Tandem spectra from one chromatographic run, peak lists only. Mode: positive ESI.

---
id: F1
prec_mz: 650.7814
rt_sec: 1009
mz: [268.265,269.267,283.264,313.167,383.257,495.478,509.492,510.495,511.497,569.385]
intensity: [12,5,2,2,5,4,100,29,6,2]

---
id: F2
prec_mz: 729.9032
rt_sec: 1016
mz: [207.211,285.257,286.261,287.274,302.283,304.298,362.305,364.321,559.507,560.506,561.518,568.508,570.522,571.527,572.530,586.515,587.521,588.533,589.536,590.543,650.513,660.531]
intensity: [10,19,14,7,15,10,8,17,29,6,5,6,46,23,10,21,16,100,47,14,8,9]

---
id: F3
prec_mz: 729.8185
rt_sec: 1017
mz: [207.210,285.257,286.263,302.283,304.299,336.253,362.303,364.320,365.323,552.511,559.508,560.507,568.507,570.523,571.526,572.533,586.517,588.533,589.536,590.541,650.511,660.528]
intensity: [6,23,6,12,12,5,7,14,5,10,14,12,8,43,13,7,19,100,41,12,8,7]

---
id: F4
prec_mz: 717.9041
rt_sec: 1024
mz: [285.254,287.272,302.283,304.300,305.304,348.330,350.305,351.309,509.494,510.495,511.500,556.504,557.513,558.522,559.525,573.544,574.518,574.556,575.524,576.534,577.537,578.539]
intensity: [6,8,9,47,13,8,39,15,17,13,6,11,7,62,32,13,32,12,13,100,46,17]

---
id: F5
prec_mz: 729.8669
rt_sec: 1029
mz: [207.210,285.258,302.283,304.300,344.294,364.322,365.324,559.507,560.508,561.522,568.508,569.509,570.524,571.528,572.525,586.518,586.559,587.521,588.533,589.482,589.536,590.544]
intensity: [5,14,11,7,5,19,5,20,7,6,5,5,46,19,8,11,5,7,100,5,30,17]

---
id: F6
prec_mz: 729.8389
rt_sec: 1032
mz: [207.208,285.258,302.283,304.300,362.304,364.321,365.323,552.513,559.508,560.511,561.526,570.523,571.525,572.531,586.518,586.557,587.525,588.534,589.536,590.542,650.512,660.533]
intensity: [7,22,15,10,5,17,11,9,25,8,5,38,16,5,13,5,6,100,36,18,9,7]

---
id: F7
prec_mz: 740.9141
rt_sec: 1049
mz: [280.261,285.257,302.282,303.289,306.279,358.315,376.260,376.320,381.296,382.305,564.511,565.516,582.524,583.525,584.524,586.558,600.533,601.538,602.540,603.550,604.561,723.541]
intensity: [5,27,12,6,12,5,6,19,18,5,21,9,45,25,5,5,100,50,19,6,10,5]

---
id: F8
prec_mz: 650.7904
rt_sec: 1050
mz: [211.243,225.224,267.268,268.263,285.276,383.253,495.477,496.482,509.492,510.495,511.497,512.504]
intensity: [3,3,2,11,3,3,3,2,100,49,9,2]

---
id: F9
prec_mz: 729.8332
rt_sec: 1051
mz: [207.212,279.265,285.258,286.260,302.284,304.299,337.273,362.303,362.341,364.321,552.509,559.507,560.509,561.516,570.522,570.557,571.525,572.532,586.522,588.533,589.538,590.543]
intensity: [8,7,18,6,12,17,5,6,6,21,6,18,13,8,39,10,16,6,10,100,37,14]

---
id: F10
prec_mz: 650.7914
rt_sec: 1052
mz: [211.240,225.222,267.264,268.263,269.265,383.255,495.475,509.492,510.495,511.498]
intensity: [3,3,2,4,2,4,2,100,34,10]

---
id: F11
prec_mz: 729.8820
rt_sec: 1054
mz: [207.212,285.259,286.260,302.284,304.298,362.343,364.320,365.324,552.512,559.506,560.512,561.519,570.524,570.554,571.527,571.561,572.536,586.519,588.533,589.537,590.544,591.550]
intensity: [6,20,8,8,12,7,23,6,7,24,10,5,48,14,19,9,7,11,100,37,12,8]

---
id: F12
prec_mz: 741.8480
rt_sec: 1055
mz: [285.258,286.261,302.284,303.288,306.279,358.311,376.321,377.323,564.510,565.520,582.522,583.526,584.532,600.534,601.537,602.513,602.545,603.548,604.482,604.561,680.494,723.547]
intensity: [30,4,17,4,16,4,16,8,27,6,48,21,7,100,46,5,21,5,5,8,5,7]

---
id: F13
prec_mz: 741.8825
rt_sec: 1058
mz: [207.212,263.240,280.265,285.257,286.261,302.284,304.299,306.277,358.308,376.322,564.511,565.518,582.523,583.526,584.531,600.534,601.537,602.543,603.543,604.492,604.564,723.539]
intensity: [5,6,10,19,6,12,6,13,4,17,20,7,41,20,5,100,45,18,6,5,7,5]

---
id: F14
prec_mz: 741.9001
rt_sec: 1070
mz: [207.210,278.248,280.263,285.258,302.284,306.279,358.308,376.320,377.324,378.333,564.512,565.515,566.522,582.524,583.526,600.534,601.537,602.543,604.569,662.486,663.490,723.543]
intensity: [6,4,5,16,7,16,6,16,4,4,14,5,4,42,24,100,41,14,4,4,4,4]

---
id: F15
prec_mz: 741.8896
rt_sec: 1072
mz: [280.266,285.257,286.259,302.283,303.290,304.299,306.278,358.310,376.319,377.324,564.512,565.515,582.523,583.526,584.533,600.533,601.536,602.542,603.550,604.567,723.546,724.547]
intensity: [5,19,5,14,5,4,5,11,19,8,18,7,42,16,5,100,42,16,4,6,4,4]

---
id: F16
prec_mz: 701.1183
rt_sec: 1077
mz: [279.267,280.264,287.272,304.300,305.303,306.277,334.310,335.313,535.500,542.528,543.530,544.535,557.492,559.507,560.538,561.543,562.545,563.505,640.507,641.511,683.547]
intensity: [6,9,5,52,13,5,37,6,5,77,26,11,10,56,100,49,15,9,8,6,5]

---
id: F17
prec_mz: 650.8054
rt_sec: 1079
mz: [207.210,211.242,267.268,268.263,367.240,383.260,426.296,495.480,509.492,510.495,511.496]
intensity: [2,4,3,12,2,4,3,3,100,34,8]

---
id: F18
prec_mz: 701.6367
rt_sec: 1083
mz: [287.273,304.299,305.303,306.279,311.294,334.310,335.310,533.492,542.527,543.531,544.546,557.491,559.506,560.538,561.542,562.542,563.500,564.515,640.505,641.505,683.549,684.551]
intensity: [4,44,16,6,4,27,5,5,67,24,5,4,38,100,27,8,8,4,5,4,5,7]

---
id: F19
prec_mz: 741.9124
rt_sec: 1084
mz: [207.213,280.264,285.257,302.286,303.284,306.279,311.293,376.319,564.510,565.515,582.522,583.528,584.534,600.533,601.536,602.545,603.556,604.571,617.482,723.541,724.549]
intensity: [5,13,14,7,6,17,15,30,19,9,36,15,9,100,47,26,6,7,6,6,6]

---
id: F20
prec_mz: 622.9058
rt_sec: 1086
mz: [180.041,227.238,241.253,255.268,256.271,269.283,270.289,271.264,272.264,285.277,351.230,365.245,366.245,369.240,370.240,383.254,481.495,483.507,578.463,579.472,580.479,581.480]
intensity: [9,12,12,100,23,77,16,48,6,21,7,16,7,34,7,8,28,7,7,98,44,11]

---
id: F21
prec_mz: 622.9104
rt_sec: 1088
mz: [155.011,180.042,197.226,227.235,241.253,255.268,256.272,269.284,270.287,271.262,272.265,285.279,351.230,365.246,369.239,370.247,383.254,481.498,482.502,579.473,580.477,581.482]
intensity: [7,9,11,7,8,100,22,89,15,29,9,21,6,20,45,8,11,16,7,98,50,11]

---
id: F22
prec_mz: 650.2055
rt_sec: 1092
mz: [211.241,268.263,269.282,270.287,279.268,383.254,509.491,510.494,511.497,605.488,606.492,648.532]
intensity: [3,10,8,4,6,7,100,39,11,11,6,5]

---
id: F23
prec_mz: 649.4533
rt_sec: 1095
mz: [225.219,268.262,269.284,270.285,279.267,285.277,383.255,426.299,509.492,510.494,605.488,606.496,607.496,622.516,623.520,636.531,647.473]
intensity: [6,6,19,5,7,7,13,5,100,39,28,8,5,26,7,5,5]

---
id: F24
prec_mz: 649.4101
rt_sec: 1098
mz: [211.243,225.221,268.263,269.283,270.283,279.267,285.279,383.256,395.254,495.473,509.492,510.494,511.500,605.487,606.490,622.515,623.519,624.517]
intensity: [6,9,8,18,6,9,7,10,6,6,100,43,10,29,17,28,13,5]

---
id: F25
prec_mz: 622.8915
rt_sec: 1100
mz: [173.021,227.236,241.252,253.253,255.268,256.272,269.284,270.287,271.263,272.267,285.279,351.229,365.244,369.238,370.240,383.254,384.261,481.497,482.499,579.473,580.477,581.479]
intensity: [9,4,9,6,100,22,62,21,26,9,24,7,10,25,5,7,5,16,8,89,33,5]

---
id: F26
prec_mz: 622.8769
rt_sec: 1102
mz: [155.180,173.022,211.242,227.235,241.252,255.268,256.271,269.284,270.287,271.262,272.266,285.279,351.226,365.243,369.240,370.242,383.255,481.495,482.501,579.473,580.476,581.482]
intensity: [5,6,7,10,6,97,21,78,24,42,7,17,5,11,23,5,11,15,10,100,34,9]

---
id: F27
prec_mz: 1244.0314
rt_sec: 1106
mz: [255.268,269.283,271.262,509.495,579.474,580.477,581.476,600.532,601.531,622.516,623.518,624.525,636.530,648.533]
intensity: [4,3,3,3,32,8,3,3,3,100,42,9,3,2]

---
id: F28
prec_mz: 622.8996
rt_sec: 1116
mz: [173.020,180.042,197.225,211.244,241.249,255.268,256.272,269.283,270.288,271.262,272.268,285.278,286.283,365.244,369.240,370.243,383.254,481.496,482.502,579.474,580.477,581.477]
intensity: [11,6,6,6,11,95,20,100,22,40,7,28,8,11,28,8,12,18,6,99,45,11]

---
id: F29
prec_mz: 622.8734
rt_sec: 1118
mz: [180.041,197.223,211.240,227.237,241.252,255.268,256.271,267.268,269.284,269.312,270.288,271.262,272.267,285.279,351.227,365.244,369.239,383.258,481.497,482.499,579.473,580.475]
intensity: [10,6,11,7,12,91,28,6,90,6,19,33,7,35,6,13,49,7,25,8,100,37]

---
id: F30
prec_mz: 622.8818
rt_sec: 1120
mz: [180.044,197.225,211.241,227.236,253.253,255.268,256.271,269.284,270.285,271.263,272.267,285.278,286.281,365.245,369.240,370.244,383.256,481.495,482.501,579.473,580.478,581.477]
intensity: [13,6,5,11,5,100,21,75,20,33,13,20,5,12,29,6,9,14,6,97,36,8]

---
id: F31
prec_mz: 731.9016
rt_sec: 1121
mz: [286.275,287.273,304.299,305.303,362.341,364.320,365.322,559.509,570.521,570.557,571.561,572.539,573.544,574.539,588.534,588.569,589.537,589.571,590.549,591.552,592.556,713.557]
intensity: [6,10,40,16,6,36,7,11,10,13,6,56,22,5,19,24,13,10,100,53,15,6]

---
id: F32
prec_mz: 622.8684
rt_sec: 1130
mz: [180.041,211.241,227.236,241.254,255.268,256.271,269.283,270.286,271.263,272.266,285.279,286.282,351.229,365.245,369.240,370.243,383.255,481.496,482.500,579.473,580.475,581.480]
intensity: [9,6,9,6,99,16,78,19,44,10,31,7,7,11,27,6,13,11,6,100,41,8]

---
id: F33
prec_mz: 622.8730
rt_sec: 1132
mz: [155.182,180.042,197.227,227.238,255.268,256.272,267.270,269.283,270.287,271.263,271.293,272.268,285.279,351.229,365.244,369.239,370.241,383.252,481.497,579.473,580.476,581.479]
intensity: [6,9,6,10,100,13,7,75,16,30,5,5,19,8,10,25,9,6,11,80,21,11]

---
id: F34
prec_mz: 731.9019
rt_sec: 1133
mz: [286.273,287.272,304.300,305.302,362.341,364.320,365.324,559.509,560.514,570.521,570.557,571.562,572.539,573.541,574.544,588.533,588.569,589.534,589.573,590.548,591.552,592.556]
intensity: [4,8,54,15,5,28,9,13,4,7,12,7,49,19,5,18,18,7,9,100,45,10]

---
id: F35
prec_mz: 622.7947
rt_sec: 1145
mz: [197.225,227.236,253.252,255.268,256.271,269.283,270.286,271.263,272.268,281.265,285.278,351.230,365.247,369.238,370.244,383.256,481.495,482.500,579.474,580.476,581.479]
intensity: [11,6,7,100,14,65,12,33,7,7,15,11,12,22,10,12,19,7,84,32,14]

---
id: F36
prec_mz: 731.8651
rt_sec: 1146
mz: [287.274,304.299,305.302,362.341,364.319,365.324,554.525,559.506,560.514,570.523,570.559,572.537,573.542,574.547,588.533,588.569,589.536,589.573,590.549,591.552,592.553,713.555]
intensity: [12,42,12,8,36,15,6,14,6,7,10,57,25,7,16,22,10,12,100,50,8,6]

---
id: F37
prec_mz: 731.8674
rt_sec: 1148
mz: [287.273,304.299,305.302,362.341,364.321,365.323,554.525,559.506,560.513,570.521,570.559,571.565,572.538,573.542,588.533,588.568,589.541,589.574,590.549,591.552,592.555,713.560]
intensity: [10,41,11,9,29,11,6,20,8,7,14,7,51,28,21,28,7,12,100,48,9,8]

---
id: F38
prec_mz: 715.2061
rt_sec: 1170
mz: [262.253,281.269,287.273,304.301,305.304,322.274,348.326,349.328,516.475,534.487,535.492,554.491,556.543,557.548,572.503,573.503,574.554,575.503,575.558,576.561,607.386,654.519]
intensity: [30,8,8,49,13,10,37,13,13,8,8,7,82,23,14,10,100,19,45,15,13,9]

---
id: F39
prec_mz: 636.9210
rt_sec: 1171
mz: [180.043,211.241,241.253,269.283,270.286,285.278,286.282,335.256,337.273,338.275,365.244,383.255,384.257,495.513,496.517,593.489,594.491,599.500,622.515,623.514]
intensity: [5,7,8,100,17,30,8,4,20,8,9,20,5,10,9,47,25,4,4,4]

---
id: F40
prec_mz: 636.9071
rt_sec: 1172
mz: [173.022,211.242,227.236,241.252,269.284,270.287,271.289,285.279,286.281,293.210,313.272,335.255,337.273,338.276,365.245,383.255,495.511,496.517,593.489,594.491,595.490]
intensity: [4,11,4,8,100,29,5,39,9,5,6,4,10,4,9,25,13,5,61,16,9]

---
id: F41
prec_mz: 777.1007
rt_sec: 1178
mz: [223.064,266.999,281.051,282.051,283.047,285.008,297.082,299.061,341.016,342.017,355.069,356.070,357.067,358.071,371.101,372.102,373.101,415.037,429.088,430.089,431.087,445.116]
intensity: [24,19,34,11,5,6,16,12,35,11,100,30,20,7,37,14,7,8,22,9,7,15]

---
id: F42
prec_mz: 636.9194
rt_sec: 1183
mz: [173.019,211.242,227.238,241.253,242.255,269.284,270.287,271.290,285.278,286.282,365.245,383.255,384.256,495.476,495.511,496.517,593.489,594.492,595.493]
intensity: [6,10,4,7,4,100,20,4,42,7,12,22,6,4,16,5,67,23,8]

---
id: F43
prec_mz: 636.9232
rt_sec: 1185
mz: [155.181,180.042,211.242,241.251,267.266,269.284,270.287,271.291,285.280,286.282,293.211,313.272,365.247,366.244,383.255,384.259,495.512,496.516,593.489,594.493,595.491,622.504]
intensity: [5,6,9,7,8,100,28,6,28,6,5,4,8,6,24,5,12,6,70,25,6,4]

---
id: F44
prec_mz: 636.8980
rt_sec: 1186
mz: [211.243,227.237,241.253,269.284,270.287,285.278,286.283,365.244,383.254,384.258,495.514,496.515,593.489,594.492,595.497]
intensity: [7,5,4,100,23,37,9,11,23,4,7,4,53,25,7]

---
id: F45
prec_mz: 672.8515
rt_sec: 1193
mz: [227.128,277.217,279.267,531.476,532.479,533.494,534.492]
intensity: [9,5,6,100,34,5,7]

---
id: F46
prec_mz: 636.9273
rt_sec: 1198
mz: [173.020,211.242,227.239,241.254,269.284,270.288,271.291,285.278,286.281,299.295,365.245,383.255,384.256,493.460,494.465,495.470,495.513,496.514,593.487,594.491,595.496,608.561]
intensity: [5,14,5,6,100,12,5,38,5,6,6,16,6,11,11,8,11,5,65,26,6,5]

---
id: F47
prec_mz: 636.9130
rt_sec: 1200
mz: [173.021,211.243,241.251,269.284,270.287,271.292,285.278,286.282,365.247,383.255,384.262,493.459,494.463,495.477,495.510,593.489,594.492,595.493,622.521]
intensity: [8,7,6,100,19,7,31,6,7,31,6,9,11,6,14,70,24,9,5]

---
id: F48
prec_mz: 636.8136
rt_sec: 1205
mz: [173.022,211.243,212.242,241.252,267.268,269.283,270.287,285.278,286.281,365.246,366.251,383.255,384.257,493.460,494.462,495.512,593.487,594.491,595.497,622.518]
intensity: [6,10,6,9,7,100,15,24,15,18,7,17,11,13,8,12,64,20,7,5]

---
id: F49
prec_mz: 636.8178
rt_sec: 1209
mz: [173.022,211.241,227.239,269.283,270.285,285.279,286.282,365.244,383.254,384.256,493.460,494.464,495.472,495.511,496.513,593.489,594.493,595.494,622.508]
intensity: [10,7,7,100,34,19,10,11,25,7,19,11,5,12,6,58,20,9,5]

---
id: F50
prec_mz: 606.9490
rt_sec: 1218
mz: [239.241,275.271,284.293,285.297,287.273,288.275,304.299,305.301,306.304,313.273,322.310,323.312,351.253,362.339,380.354,381.353,558.555,559.565,570.559,588.569,589.571,590.481]
intensity: [3,4,16,12,12,4,100,26,5,4,17,11,6,3,13,3,3,3,4,12,5,3]

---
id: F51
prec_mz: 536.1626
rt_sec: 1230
mz: [207.031,221.084,223.064,265.019,281.050,282.051,283.047,299.061,300.062,301.061,326.965,327.966,341.017,342.017,344.977,355.069,359.026,415.034,416.034,417.033,418.030,503.106]
intensity: [9,13,18,5,100,25,23,31,9,5,28,9,21,9,9,7,8,47,20,18,8,8]

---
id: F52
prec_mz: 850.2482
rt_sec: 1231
mz: [223.063,267.000,281.051,282.051,297.082,299.061,341.017,342.016,355.069,356.069,357.066,359.027,371.101,372.101,373.099,415.038,429.088,430.087,431.084,445.118,446.121,503.105]
intensity: [14,12,23,10,14,13,29,10,100,24,20,5,47,25,10,8,30,7,9,19,6,6]

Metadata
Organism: Sorangium cellulosum
MS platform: maXis 4G
Strain: So ceGT47
Extract: culture extract
Method: auto-MS2
Medium: M medium
Data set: Sorangium cellulosum So ce38 and So ceGT47, various media, auto-MS2 and SPL-MS2
Repository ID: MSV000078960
